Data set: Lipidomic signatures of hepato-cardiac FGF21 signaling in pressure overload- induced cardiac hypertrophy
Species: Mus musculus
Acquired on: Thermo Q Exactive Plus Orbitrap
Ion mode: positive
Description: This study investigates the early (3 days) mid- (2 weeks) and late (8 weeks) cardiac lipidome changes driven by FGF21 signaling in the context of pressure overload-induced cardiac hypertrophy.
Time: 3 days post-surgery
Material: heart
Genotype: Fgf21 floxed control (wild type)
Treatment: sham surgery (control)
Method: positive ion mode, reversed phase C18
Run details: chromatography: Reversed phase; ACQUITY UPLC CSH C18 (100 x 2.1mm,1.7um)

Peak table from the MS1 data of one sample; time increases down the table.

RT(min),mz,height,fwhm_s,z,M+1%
7.33,195.1376,9.5e4,28,-,-
7.33,841.6398,8.4e4,8,-,-
7.33,512.4150,8.3e4,35,-,-
7.33,195.1852,6.7e4,28,-,-
7.35,762.5037,4.1e5,10,1,40
7.35,878.6367,3.0e5,13,1,45
7.35,748.5846,1.4e5,11,-,-
7.35,823.5420,1.2e5,12,-,-
7.35,540.4464,8.4e4,22,-,-
7.35,211.1325,8.0e4,65,-,-
7.35,731.6063,7.7e4,10,-,-
7.35,274.1641,7.6e4,62,-,-
7.37,788.5430,9.7e5,11,1,60
7.37,749.6158,2.6e5,8,1,39
7.37,838.5709,1.6e5,11,1,57
7.37,270.3148,9.4e4,58,-,-
7.37,374.3409,8.3e4,64,-,-
7.37,781.5939,7.4e4,13,-,-
7.38,184.1805,1.4e5,39,-,-
7.38,559.0524,1.3e5,14,-,-
7.38,875.6463,1.3e5,20,1,62
7.38,170.1730,1.2e5,67,-,-
7.38,690.5428,1.0e5,12,-,-
7.39,842.6360,8.3e5,12,1,53
7.39,762.5999,2.3e5,9,1,59
7.39,828.6210,1.7e5,12,-,-
7.39,558.3839,1.6e5,15,-,-
7.39,864.6210,1.4e5,25,-,-
7.39,424.3624,1.4e5,70,-,-
7.39,778.5763,7.8e4,9,-,-
7.39,164.1067,7.0e4,23,-,-
7.39,358.2579,6.8e4,29,-,-
7.41,828.5480,2.1e5,28,-,-
7.41,532.8888,1.6e5,6,-,-
7.41,837.0704,1.5e5,15,2,114
7.41,852.6083,9.1e4,13,1,59
7.43,171.1852,9.2e5,29,-,-
7.43,486.5025,1.4e5,67,1,37
7.43,928.6533,1.2e5,12,-,-
7.43,640.5872,1.0e5,7,-,-
